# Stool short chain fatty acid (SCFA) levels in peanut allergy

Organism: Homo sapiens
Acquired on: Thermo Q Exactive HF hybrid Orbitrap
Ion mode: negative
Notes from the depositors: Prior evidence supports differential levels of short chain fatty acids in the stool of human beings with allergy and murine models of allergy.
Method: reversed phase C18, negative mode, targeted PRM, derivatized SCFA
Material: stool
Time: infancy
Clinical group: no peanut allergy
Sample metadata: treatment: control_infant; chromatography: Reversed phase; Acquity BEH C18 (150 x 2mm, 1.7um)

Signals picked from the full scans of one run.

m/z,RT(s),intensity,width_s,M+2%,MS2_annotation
210.0516,448,3.3e4,3,-,
166.0138,448,4.2e4,4,-,
197.0755,451,3.4e4,1,-,
208.0360,454,7.2e4,3,-,
419.0962,456,1.4e5,3,-,
308.0527,459,1.6e5,3,-,
354.0582,459,4.1e4,3,-,
287.0446,464,6.8e4,3,-,
241.0388,464,4.4e4,3,-,
228.9940,464,1.1e5,61,-,
220.0725,465,8.6e4,4,-,
182.9880,465,1.1e5,70,-,
171.8311,467,6.3e4,43,-,
284.0713,468,5.8e4,3,-,
265.9259,469,1.2e5,3,15,
252.0991,469,1.1e5,5,-,
201.1128,472,4.1e4,10,-,
280.0941,473,5.0e4,3,-,
192.9284,475,2.3e5,71,-,
310.8873,475,3.1e4,3,-,
184.0245,476,1.2e5,4,-,
175.9927,476,6.4e4,3,-,
308.8902,476,4.3e4,4,-,
277.0467,476,1.1e6,3,1,
173.9957,476,1.8e5,3,-,
206.0068,476,3.2e4,3,-,
469.2811,476,6.2e4,2,-,
220.0725,477,3.2e4,3,-,
171.8310,478,4.6e4,3,-,
228.1254,481,6.6e4,3,-,
323.0060,482,5.5e4,5,-,
234.7611,482,3.5e4,5,-,
323.9958,482,2.8e5,5,-,
323.0014,482,5.1e4,3,-,
188.9975,482,4.2e4,56,-,
198.9995,482,3.6e4,35,-,
288.1031,483,1.3e6,4,-,
370.0299,483,1.7e5,4,-,
339.1002,483,1.6e5,4,-,
262.0815,483,1.0e5,3,-,
349.9722,483,7.5e4,4,-,
325.0039,483,5.6e4,4,-,
209.1119,483,5.3e4,3,-,
360.0013,483,4.7e4,3,-,
317.0034,483,3.7e4,3,-,
225.1069,483,9.4e7,4,1,
261.0840,483,8.5e6,3,32,
271.1129,483,1.1e6,4,-,
226.1045,483,1.0e6,3,7,
451.2222,483,4.8e5,3,-,
487.1989,483,4.1e5,3,32,
224.1010,483,3.8e5,4,-,
343.0432,483,1.1e5,4,-,
327.0327,483,1.1e5,4,-,
323.0749,483,6.9e4,3,-,
332.0269,483,5.5e4,4,-,
323.0843,483,4.9e4,3,-,
315.1393,483,4.6e4,4,-,
329.0280,483,4.1e4,4,-,
313.1237,483,4.0e4,3,-,
321.9980,484,4.2e5,5,-,
293.0949,484,1.7e5,4,-,
438.0174,484,1.4e5,4,-,
260.0777,484,4.0e4,3,-,
351.9694,484,3.8e4,5,-,
325.9933,484,5.6e4,6,-,
286.9962,484,5.1e4,13,-,
260.0623,484,4.9e4,3,-,
378.9187,484,4.1e4,5,-,
178.8147,484,3.7e4,12,-,
324.9989,484,3.6e4,4,-,
335.0335,484,3.2e4,3,-,
444.1278,484,7.2e4,3,-,
170.9435,484,4.9e4,184,-,
285.0843,484,3.6e4,3,-,
222.0885,485,1.8e6,4,-,C10H12N3O3-
258.0652,485,1.4e5,3,-,
228.9933,485,6.7e4,1,-,
207.8365,486,1.2e5,3,-,
163.8966,486,3.2e4,4,-,
205.8393,486,1.2e5,4,-,
230.7661,486,3.3e4,17,-,
167.8359,487,8.8e4,3,-,
169.8329,487,6.3e4,3,-,
209.8334,487,3.9e4,4,-,
229.1320,487,1.8e5,4,-,
234.7614,487,3.7e4,7,-,
254.0606,488,2.9e5,4,-,
325.9934,489,6.5e4,5,-,
438.0176,489,1.5e5,4,-,
227.1072,489,8.9e4,4,-,
323.0060,489,8.6e4,5,-,
209.1120,489,5.3e4,4,-,
290.0375,489,3.9e4,3,-,
192.9889,489,3.8e4,82,-,
262.0816,489,8.6e4,3,-,
351.9692,489,4.4e4,4,-,
334.0254,489,3.4e4,3,-,
264.0783,489,3.2e4,3,-,
288.1031,490,1.3e6,5,-,
321.9981,490,3.8e5,6,70,
360.0014,490,6.4e4,4,-,
325.0040,490,5.8e4,4,-,
315.1393,490,4.3e4,4,-,
152.0457,490,3.3e4,4,-,
225.1069,490,7.9e7,4,1,
261.0841,490,6.7e6,4,32,
271.1130,490,1.3e6,4,-,
226.1045,490,8.0e5,4,-,
451.2223,490,4.6e5,3,-,
487.1990,490,3.8e5,3,33,
339.1003,490,1.9e5,4,-,
370.0299,490,1.9e5,4,-,
293.0950,490,1.9e5,2,-,
343.0433,490,1.3e5,4,-,
327.0327,490,8.5e4,4,44,
349.9723,490,6.3e4,5,-,
323.0750,490,6.1e4,4,-,
176.8166,490,3.4e4,12,-,
291.0075,491,3.0e5,5,-,
259.0012,491,2.9e5,1,-,
276.9917,491,2.8e5,4,-,
308.9982,491,2.5e5,54,-,
241.0104,491,2.2e5,2,-,
223.0201,491,2.0e5,1,-,
273.0169,491,2.0e5,2,-,
228.9935,491,1.6e5,1,-,
210.9996,491,1.4e5,17,-,
197.8074,491,1.3e5,2,-,
275.0163,491,1.2e5,13,-,
191.0132,491,1.1e5,1,-,
244.9854,491,1.1e5,2,-,
205.0289,491,1.1e5,1,-,
257.0055,491,1.1e5,2,-,
159.0066,491,1.1e5,1,-,
195.8104,491,1.1e5,2,-,
255.0262,491,1.1e5,1,-,
188.9975,491,8.4e4,1,-,
221.0044,491,7.8e4,1,-,
237.0355,491,7.0e4,1,-,
206.9884,491,6.3e4,1,-,
287.0325,491,6.3e4,4,-,
219.0446,491,5.6e4,2,-,
171.0067,491,5.1e4,3,-,
245.0017,491,4.9e4,24,-,
213.0153,491,4.8e4,15,-,
180.9887,491,4.7e4,3,-,
168.9886,491,4.4e4,2,-,
187.0382,491,4.3e4,2,-,
193.0089,491,4.3e4,35,-,
162.0188,491,4.2e4,3,-,
238.9949,491,4.2e4,4,-,
242.9896,491,4.1e4,2,-,
239.0149,491,4.1e4,3,-,
289.0318,491,4.0e4,5,-,
236.9989,491,3.9e4,3,-,
269.0056,491,3.8e4,3,-,
326.9887,491,3.8e4,2,-,
214.9945,491,3.6e4,10,-,
203.0134,491,3.5e4,3,-,
212.9953,491,4.0e4,6,-,
484.1802,491,3.7e4,3,-,
258.0652,491,4.5e5,4,32,
224.1011,491,2.2e5,4,-,
403.1011,491,9.8e4,3,-,
268.0941,491,8.9e4,4,-,
223.0856,491,6.7e4,3,-,
323.0845,491,5.3e4,4,-,
448.2035,491,4.7e4,3,-,
332.0270,491,4.5e4,5,-,
222.0885,492,6.3e6,4,1,C10H12N3O3-
285.0843,492,9.4e4,4,-,
318.9791,492,4.8e4,3,-,
458.1436,493,5.2e4,2,-,
232.7635,493,4.2e4,6,-,
225.1690,493,5.3e4,2,-,
163.8966,496,3.6e4,60,-,
299.0267,498,4.1e4,3,-,
205.8394,500,1.3e5,61,-,
209.8335,501,4.6e4,59,-,
171.8311,507,5.3e4,16,-,
171.8311,510,5.2e4,17,-,
167.8360,514,1.6e5,58,-,
169.8330,514,1.5e5,58,-,
222.0519,517,7.7e4,3,-,
456.1281,518,4.4e4,3,-,
387.1065,518,2.4e5,3,-,
373.0906,519,3.9e4,3,-,
230.9861,521,3.8e4,22,-,
347.2443,522,4.4e4,3,-,
268.9858,525,3.1e4,14,-,
171.8312,527,4.7e4,3,-,
487.2378,528,5.5e4,3,-,
267.8732,528,4.2e4,3,-,
165.9783,528,1.4e5,3,10,
361.7765,528,3.8e4,3,-,
263.8778,529,2.9e5,3,72,
363.7743,529,5.1e4,4,-,
365.7716,529,3.2e4,3,-,
461.1070,529,2.4e5,3,-,
